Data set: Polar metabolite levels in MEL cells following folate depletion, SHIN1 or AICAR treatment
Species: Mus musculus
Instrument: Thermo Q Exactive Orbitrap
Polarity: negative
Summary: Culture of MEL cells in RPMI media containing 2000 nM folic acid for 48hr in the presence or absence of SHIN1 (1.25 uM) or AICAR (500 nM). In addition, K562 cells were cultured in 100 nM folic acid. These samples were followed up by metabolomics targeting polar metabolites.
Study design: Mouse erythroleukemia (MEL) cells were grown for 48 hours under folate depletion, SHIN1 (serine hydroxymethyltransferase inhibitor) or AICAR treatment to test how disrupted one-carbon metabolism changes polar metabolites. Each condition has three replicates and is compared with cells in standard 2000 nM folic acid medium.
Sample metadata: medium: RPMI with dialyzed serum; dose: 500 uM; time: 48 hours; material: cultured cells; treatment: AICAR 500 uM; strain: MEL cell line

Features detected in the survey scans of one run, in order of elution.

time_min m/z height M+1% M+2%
2.24 362.072 1.5e5 - -
2.24 330.046 1.2e5 - -
2.24 224.067 1.2e5 - -
2.24 243.050 1.2e5 - -
2.24 386.073 1.1e5 - -
2.24 301.056 1.1e5 - -
2.24 173.118 1.0e5 - -
2.24 180.030 9.8e4 - -
2.24 310.056 8.8e4 - -
2.24 213.076 8.3e4 - -
2.24 392.083 7.7e4 - -
2.24 252.051 7.7e4 - -
2.24 318.083 7.7e4 - -
2.24 340.067 7.3e4 - -
2.24 198.004 7.3e4 - -
2.24 125.023 6.9e4 - -
2.26 159.030 8.6e5 - -
2.26 219.051 8.3e5 - -
2.26 211.036 8.3e5 - -
2.26 405.084 7.2e5 - -
2.26 262.578 6.2e5 - -
2.26 244.046 5.5e5 - -
2.26 333.046 5.5e5 - -
2.26 272.077 5.4e5 - -
2.26 181.062 5.1e5 - -
2.26 254.697 5.0e5 26 -
2.26 483.115 4.0e5 - -
2.26 151.051 3.3e5 - -
2.26 289.119 2.9e5 - -
2.26 319.067 2.6e5 - -
2.26 295.057 2.5e5 - -
2.26 209.093 2.4e5 - -
2.26 163.051 2.3e5 - -
2.26 265.046 2.2e5 - -
2.26 242.067 2.2e5 - -
2.26 224.056 2.1e5 - -
2.26 344.062 2.1e5 - -
2.26 157.087 2.1e5 - -
2.26 376.088 2.0e5 - -
2.26 283.057 2.0e5 - -
